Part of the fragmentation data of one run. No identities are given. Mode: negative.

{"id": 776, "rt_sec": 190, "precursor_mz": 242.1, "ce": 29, "mz": [224.8, 225.9], "I": [1.00, 0.07]}

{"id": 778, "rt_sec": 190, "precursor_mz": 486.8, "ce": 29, "mz": [225.0, 242.0, 243.2, 243.9], "I": [0.05, 1.00, 0.18, 0.80]}

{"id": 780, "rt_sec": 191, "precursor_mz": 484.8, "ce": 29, "mz": [224.9, 241.9], "I": [0.05, 1.00]}

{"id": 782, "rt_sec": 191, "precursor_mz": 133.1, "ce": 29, "mz": [62.0, 72.9, 76.0, 86.0, 100.0, 101.0, 104.1, 113.0, 119.0, 132.8], "I": [0.01, 0.01, 0.01, 0.01, 0.01, 0.01, 0.01, 0.01, 0.01, 1.00]}

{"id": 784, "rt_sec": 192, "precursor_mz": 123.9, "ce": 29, "mz": [59.9, 61.7, 79.6, 104.9, 123.9], "I": [0.05, 1.00, 0.83, 0.06, 0.51]}

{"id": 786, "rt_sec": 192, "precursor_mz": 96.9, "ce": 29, "mz": [52.6, 96.7], "I": [0.04, 1.00]}

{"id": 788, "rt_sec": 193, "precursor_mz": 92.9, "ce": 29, "mz": [64.9, 71.9, 73.9, 92.8], "I": [0.01, 0.01, 0.01, 1.00]}

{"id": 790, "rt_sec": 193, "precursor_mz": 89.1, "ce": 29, "mz": [88.0, 88.8], "I": [0.17, 1.00]}

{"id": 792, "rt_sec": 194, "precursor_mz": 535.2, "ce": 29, "mz": [503.4, 504.4, 517.2], "I": [1.00, 0.16, 0.08]}

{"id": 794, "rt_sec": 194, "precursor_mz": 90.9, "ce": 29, "mz": [71.0, 88.9, 90.7], "I": [0.01, 0.01, 1.00]}

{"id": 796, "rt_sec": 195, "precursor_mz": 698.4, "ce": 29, "mz": [666.3, 667.4], "I": [1.00, 0.32]}

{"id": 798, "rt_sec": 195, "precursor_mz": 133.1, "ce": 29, "mz": [131.9, 132.9], "I": [0.05, 1.00]}

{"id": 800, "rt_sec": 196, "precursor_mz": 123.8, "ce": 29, "mz": [61.7, 78.7, 79.8, 105.0, 124.0], "I": [1.00, 0.07, 0.68, 0.08, 0.55]}

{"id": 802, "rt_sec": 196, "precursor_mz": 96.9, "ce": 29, "mz": [52.7, 96.7], "I": [0.03, 1.00]}

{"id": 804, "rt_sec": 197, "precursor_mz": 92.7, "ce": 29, "mz": [60.9, 92.7], "I": [0.01, 1.00]}

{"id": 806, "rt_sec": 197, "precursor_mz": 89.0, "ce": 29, "mz": [87.9, 88.8], "I": [0.16, 1.00]}

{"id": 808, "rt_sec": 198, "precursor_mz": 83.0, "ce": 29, "mz": [81.7, 82.7], "I": [0.11, 1.00]}

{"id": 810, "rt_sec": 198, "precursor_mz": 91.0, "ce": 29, "mz": [89.9, 90.7], "I": [0.26, 1.00]}

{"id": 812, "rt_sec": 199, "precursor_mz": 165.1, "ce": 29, "mz": [73.9, 74.8, 101.7, 120.9, 132.9, 136.0, 136.9, 146.8, 148.8, 164.9], "I": [0.13, 0.13, 0.12, 0.31, 0.15, 0.15, 0.67, 1.00, 0.23, 0.23]}

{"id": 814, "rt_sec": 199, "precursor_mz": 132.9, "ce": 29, "mz": [114.9, 132.9], "I": [0.01, 1.00]}

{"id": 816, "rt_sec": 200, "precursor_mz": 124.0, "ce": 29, "mz": [61.8, 79.6, 104.8, 123.9], "I": [1.00, 0.98, 0.05, 0.40]}

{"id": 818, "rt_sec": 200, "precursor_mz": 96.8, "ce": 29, "mz": [52.7, 96.7], "I": [0.03, 1.00]}

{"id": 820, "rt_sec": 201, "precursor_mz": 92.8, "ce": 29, "mz": [90.9, 92.7], "I": [0.01, 1.00]}

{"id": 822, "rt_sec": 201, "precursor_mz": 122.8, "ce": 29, "mz": [75.5, 77.9, 79.0, 90.8, 93.0, 93.9, 94.9, 103.9, 104.8, 122.7], "I": [0.02, 0.05, 0.01, 0.04, 0.01, 0.01, 0.01, 0.01, 0.02, 1.00]}

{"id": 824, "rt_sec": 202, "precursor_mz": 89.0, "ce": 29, "mz": [87.7, 88.8], "I": [0.14, 1.00]}

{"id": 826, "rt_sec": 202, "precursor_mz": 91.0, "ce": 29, "mz": [89.8, 90.8], "I": [0.17, 1.00]}

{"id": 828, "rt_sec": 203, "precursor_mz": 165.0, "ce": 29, "mz": [73.8, 74.9, 120.8, 132.9, 135.8, 136.9, 146.7, 147.9, 148.8, 165.0], "I": [0.23, 0.19, 0.32, 0.23, 0.30, 0.86, 1.00, 0.18, 0.33, 0.36]}

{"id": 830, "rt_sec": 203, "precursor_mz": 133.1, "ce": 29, "mz": [114.8, 132.9], "I": [0.01, 1.00]}

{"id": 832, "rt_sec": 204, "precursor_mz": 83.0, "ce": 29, "mz": [81.8, 82.7], "I": [0.11, 1.00]}

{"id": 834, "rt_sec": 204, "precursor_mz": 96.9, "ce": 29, "mz": [52.8, 96.7], "I": [0.05, 1.00]}

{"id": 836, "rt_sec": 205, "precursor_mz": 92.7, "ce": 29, "mz": [60.9, 74.0, 92.8], "I": [0.01, 0.01, 1.00]}

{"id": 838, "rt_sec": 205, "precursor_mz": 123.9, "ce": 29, "mz": [61.8, 79.5, 90.7, 104.9, 123.9], "I": [0.98, 1.00, 0.06, 0.08, 0.59]}

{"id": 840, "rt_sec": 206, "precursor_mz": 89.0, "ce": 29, "mz": [87.8, 88.7], "I": [0.16, 1.00]}

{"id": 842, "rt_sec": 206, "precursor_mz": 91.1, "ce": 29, "mz": [88.9, 90.8], "I": [0.01, 1.00]}

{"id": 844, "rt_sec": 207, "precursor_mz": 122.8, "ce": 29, "mz": [58.9, 77.8, 78.9, 90.8, 92.8, 95.1, 103.8, 104.8, 107.9, 122.7], "I": [0.01, 0.05, 0.01, 0.05, 0.02, 0.01, 0.03, 0.02, 0.01, 1.00]}

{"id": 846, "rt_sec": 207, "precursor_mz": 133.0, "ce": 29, "mz": [115.0, 132.9], "I": [0.01, 1.00]}

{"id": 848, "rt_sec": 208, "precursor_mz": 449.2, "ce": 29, "mz": [238.9, 240.4, 241.0, 242.0, 257.0, 258.1, 259.0], "I": [0.21, 0.05, 1.00, 0.06, 0.68, 0.05, 0.05]}

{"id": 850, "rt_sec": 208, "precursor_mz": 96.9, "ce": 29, "mz": [52.6, 96.7], "I": [0.03, 1.00]}

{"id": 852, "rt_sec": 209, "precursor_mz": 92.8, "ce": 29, "mz": [89.9, 92.8], "I": [0.01, 1.00]}

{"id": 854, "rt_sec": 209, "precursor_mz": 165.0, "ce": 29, "mz": [73.8, 101.7, 120.9, 132.9, 136.0, 137.0, 146.8, 147.7, 148.9, 164.9], "I": [0.15, 0.13, 0.23, 0.19, 0.27, 0.63, 1.00, 0.12, 0.18, 0.23]}

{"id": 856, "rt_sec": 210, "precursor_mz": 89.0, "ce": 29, "mz": [87.8, 88.8], "I": [0.15, 1.00]}

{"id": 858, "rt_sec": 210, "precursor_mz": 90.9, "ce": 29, "mz": [88.9, 90.7], "I": [0.01, 1.00]}

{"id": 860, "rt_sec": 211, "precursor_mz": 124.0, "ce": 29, "mz": [61.7, 79.6, 104.9, 123.9], "I": [1.00, 0.74, 0.05, 0.53]}

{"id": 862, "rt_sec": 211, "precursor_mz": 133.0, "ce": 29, "mz": [100.9, 114.9, 132.9], "I": [0.01, 0.01, 1.00]}

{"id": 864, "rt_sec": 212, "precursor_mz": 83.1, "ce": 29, "mz": [81.9, 82.8], "I": [0.11, 1.00]}

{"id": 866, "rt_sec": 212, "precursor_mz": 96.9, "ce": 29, "mz": [52.8, 96.7], "I": [0.04, 1.00]}

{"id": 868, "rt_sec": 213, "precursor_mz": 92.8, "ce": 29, "mz": [91.8, 92.8], "I": [0.25, 1.00]}

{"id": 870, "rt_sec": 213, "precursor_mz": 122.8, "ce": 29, "mz": [59.7, 77.9, 80.0, 81.9, 90.7, 92.9, 93.8, 104.0, 104.8, 122.7], "I": [0.02, 0.05, 0.01, 0.01, 0.07, 0.01, 0.03, 0.01, 0.03, 1.00]}

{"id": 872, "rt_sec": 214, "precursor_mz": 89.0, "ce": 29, "mz": [87.9, 88.8], "I": [0.17, 1.00]}

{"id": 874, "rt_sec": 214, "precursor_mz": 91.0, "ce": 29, "mz": [89.8, 90.9], "I": [0.18, 1.00]}

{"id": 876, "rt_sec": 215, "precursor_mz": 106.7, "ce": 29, "mz": [61.9, 77.9, 85.7, 106.8], "I": [0.01, 0.02, 0.02, 1.00]}

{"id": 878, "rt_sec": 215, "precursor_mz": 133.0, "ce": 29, "mz": [114.9, 133.0], "I": [0.01, 1.00]}

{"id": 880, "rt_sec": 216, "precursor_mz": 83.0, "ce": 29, "mz": [81.7, 82.7], "I": [0.10, 1.00]}

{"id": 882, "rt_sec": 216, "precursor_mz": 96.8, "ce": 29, "mz": [52.8, 96.7], "I": [0.03, 1.00]}

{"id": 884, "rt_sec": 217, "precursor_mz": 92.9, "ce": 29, "mz": [90.0, 92.8], "I": [0.01, 1.00]}

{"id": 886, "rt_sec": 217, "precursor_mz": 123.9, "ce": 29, "mz": [59.7, 61.8, 78.7, 79.7, 90.8, 123.8], "I": [0.06, 1.00, 0.07, 0.79, 0.05, 0.73]}

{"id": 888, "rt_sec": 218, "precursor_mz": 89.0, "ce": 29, "mz": [59.0, 71.0, 88.7], "I": [0.01, 0.01, 1.00]}

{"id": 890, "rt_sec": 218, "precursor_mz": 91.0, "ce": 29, "mz": [89.7, 90.7], "I": [0.18, 1.00]}

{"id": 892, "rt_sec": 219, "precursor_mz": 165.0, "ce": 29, "mz": [73.9, 74.8, 101.8, 120.8, 133.1, 136.1, 137.0, 146.8, 149.0, 164.9], "I": [0.11, 0.11, 0.13, 0.24, 0.12, 0.17, 0.54, 1.00, 0.22, 0.26]}

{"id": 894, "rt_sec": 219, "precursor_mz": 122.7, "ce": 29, "mz": [58.8, 59.8, 77.7, 90.6, 93.7, 104.9, 122.9], "I": [0.02, 0.03, 0.05, 0.03, 0.02, 0.01, 1.00]}

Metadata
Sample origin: Nicotiana tabacum
Strain: White Burley
Material: leaf
Method: LC-MS negative ion mode, Thermo LTQ
Study: M-CMV infected Nicotiana tabacum
Repository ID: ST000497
